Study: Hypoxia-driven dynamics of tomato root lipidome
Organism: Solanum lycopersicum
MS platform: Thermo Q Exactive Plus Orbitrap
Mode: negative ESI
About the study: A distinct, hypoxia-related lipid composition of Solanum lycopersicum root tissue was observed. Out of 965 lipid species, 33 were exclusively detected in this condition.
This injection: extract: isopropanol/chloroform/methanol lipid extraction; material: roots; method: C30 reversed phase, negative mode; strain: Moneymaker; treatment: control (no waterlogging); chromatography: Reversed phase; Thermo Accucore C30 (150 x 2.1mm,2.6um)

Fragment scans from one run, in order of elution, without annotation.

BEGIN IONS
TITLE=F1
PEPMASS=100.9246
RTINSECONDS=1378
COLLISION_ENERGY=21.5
99.9244 306
100.8981 7
100.9247 310
100.9322 999
100.9631 6
END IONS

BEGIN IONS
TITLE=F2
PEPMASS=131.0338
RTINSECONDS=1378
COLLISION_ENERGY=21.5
56.0578 31
58.0700 32
85.0643 118
87.0437 215
98.9375 70
99.9245 300
113.9250 999
131.0338 139
END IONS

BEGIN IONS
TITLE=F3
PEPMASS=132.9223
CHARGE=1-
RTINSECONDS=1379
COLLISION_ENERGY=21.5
100.9322 82
115.9194 999
116.9196 44
132.9223 184
END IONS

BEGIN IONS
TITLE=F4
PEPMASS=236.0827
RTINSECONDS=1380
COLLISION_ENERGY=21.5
87.9239 103
91.9300 261
103.9187 272
162.8921 112
174.0084 328
176.0242 819
178.0402 999
203.9411 159
204.9398 155
236.0822 277
END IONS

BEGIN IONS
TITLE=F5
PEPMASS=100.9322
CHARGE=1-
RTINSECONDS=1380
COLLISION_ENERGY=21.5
99.9244 275
100.8990 6
100.9247 292
100.9322 999
100.9671 9
END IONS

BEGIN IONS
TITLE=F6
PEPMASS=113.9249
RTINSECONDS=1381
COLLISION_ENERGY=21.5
59.0488 12
68.9943 533
69.9976 444
97.9299 138
113.9249 999
END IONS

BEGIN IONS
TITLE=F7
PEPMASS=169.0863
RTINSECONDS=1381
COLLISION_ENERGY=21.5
54.0136 36
71.0486 86
83.0489 53
93.8944 39
97.0643 99
123.0804 42
125.0595 101
125.0959 999
169.0862 441
END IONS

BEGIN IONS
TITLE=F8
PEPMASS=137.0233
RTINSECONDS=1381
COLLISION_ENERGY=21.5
93.0332 897
101.9141 61
108.0202 196
137.0235 999
END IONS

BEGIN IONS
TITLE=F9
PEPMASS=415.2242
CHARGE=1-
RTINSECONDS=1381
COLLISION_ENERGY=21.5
63.3529 305
70.7019 620
70.7060 999
73.4315 281
95.2187 347
100.0006 286
END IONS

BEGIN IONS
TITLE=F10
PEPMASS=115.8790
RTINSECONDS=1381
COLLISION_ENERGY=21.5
99.9244 999
115.8803 58
END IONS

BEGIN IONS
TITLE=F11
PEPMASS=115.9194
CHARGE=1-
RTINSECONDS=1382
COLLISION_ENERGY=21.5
99.9244 129
115.9194 999
END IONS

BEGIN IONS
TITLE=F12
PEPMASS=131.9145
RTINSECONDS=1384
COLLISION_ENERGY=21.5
99.9244 91
100.9323 70
115.9194 999
END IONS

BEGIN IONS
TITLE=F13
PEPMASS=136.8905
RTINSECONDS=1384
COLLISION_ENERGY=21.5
93.0332 222
136.8907 999
END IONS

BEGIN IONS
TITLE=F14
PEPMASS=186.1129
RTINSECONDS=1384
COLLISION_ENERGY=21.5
57.0328 28
125.0959 598
141.9041 34
142.8977 133
158.8920 237
186.1127 999
END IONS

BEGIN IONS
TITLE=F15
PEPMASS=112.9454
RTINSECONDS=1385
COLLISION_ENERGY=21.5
68.9943 999
END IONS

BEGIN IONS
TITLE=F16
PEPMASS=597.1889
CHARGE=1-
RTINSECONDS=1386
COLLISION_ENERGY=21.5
100.9323 144
112.9843 150
115.9195 428
158.9745 999
349.8865 22
449.3969 23
551.5065 38
END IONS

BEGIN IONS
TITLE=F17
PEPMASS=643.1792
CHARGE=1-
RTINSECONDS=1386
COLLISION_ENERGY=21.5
100.9322 175
115.9193 461
121.0552 29
158.9745 999
176.0442 29
313.8571 32
460.4662 31
491.6938 35
END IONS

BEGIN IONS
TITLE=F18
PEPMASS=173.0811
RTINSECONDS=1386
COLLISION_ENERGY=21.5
59.0123 73
70.0234 313
99.9246 84
111.0802 477
115.9194 89
116.9273 66
127.1115 56
128.9382 51
129.8780 133
173.0811 999
END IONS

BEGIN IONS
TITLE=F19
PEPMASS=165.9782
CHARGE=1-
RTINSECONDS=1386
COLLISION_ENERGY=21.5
89.9245 19
165.9782 999
END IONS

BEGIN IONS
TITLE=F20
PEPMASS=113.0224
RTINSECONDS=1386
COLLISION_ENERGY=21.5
68.9943 999
END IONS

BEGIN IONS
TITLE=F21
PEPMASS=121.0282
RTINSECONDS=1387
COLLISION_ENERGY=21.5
66.0782 37
69.9163 231
69.9205 61
94.0283 52
121.0283 999
END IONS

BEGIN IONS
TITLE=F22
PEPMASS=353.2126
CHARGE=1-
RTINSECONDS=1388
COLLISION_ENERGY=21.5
153.0364 24
169.1669 24
177.0934 26
225.2695 29
320.3758 26
353.2124 999
END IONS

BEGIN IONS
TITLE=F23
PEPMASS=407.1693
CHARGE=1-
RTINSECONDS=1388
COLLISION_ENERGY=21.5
67.9099 79
68.9944 130
71.0386 97
71.0448 307
71.0489 167
71.0520 121
112.9842 999
388.3493 95
399.0957 85
404.6613 98
END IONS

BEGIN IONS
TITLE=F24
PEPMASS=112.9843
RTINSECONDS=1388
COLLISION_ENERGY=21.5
68.9943 999
112.9843 104
END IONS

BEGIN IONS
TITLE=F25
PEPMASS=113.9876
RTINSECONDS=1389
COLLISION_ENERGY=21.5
59.0486 40
68.9943 999
69.9976 888
71.0415 68
97.9299 120
113.9877 183
END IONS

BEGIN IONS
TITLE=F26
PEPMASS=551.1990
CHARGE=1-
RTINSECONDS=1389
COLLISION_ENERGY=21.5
68.9943 118
70.8986 71
112.9843 999
END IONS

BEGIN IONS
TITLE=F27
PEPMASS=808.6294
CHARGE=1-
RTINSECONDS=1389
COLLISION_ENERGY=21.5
68.9943 111
70.9347 82
112.9843 999
493.2185 20
767.7975 21
END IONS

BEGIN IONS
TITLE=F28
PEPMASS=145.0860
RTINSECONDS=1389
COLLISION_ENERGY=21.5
83.0489 52
99.0801 23
99.9244 47
100.9322 486
101.0593 32
101.9323 54
115.9194 999
116.9194 105
116.9272 44
145.0859 39
END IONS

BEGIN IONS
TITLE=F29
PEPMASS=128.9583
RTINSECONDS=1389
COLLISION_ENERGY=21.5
73.9211 234
78.0336 215
84.9840 249
85.0280 999
99.9245 533
100.9916 247
101.0234 439
END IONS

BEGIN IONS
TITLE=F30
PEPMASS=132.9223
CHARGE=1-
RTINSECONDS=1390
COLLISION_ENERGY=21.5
100.9322 62
115.9194 999
116.9195 41
132.9223 163
END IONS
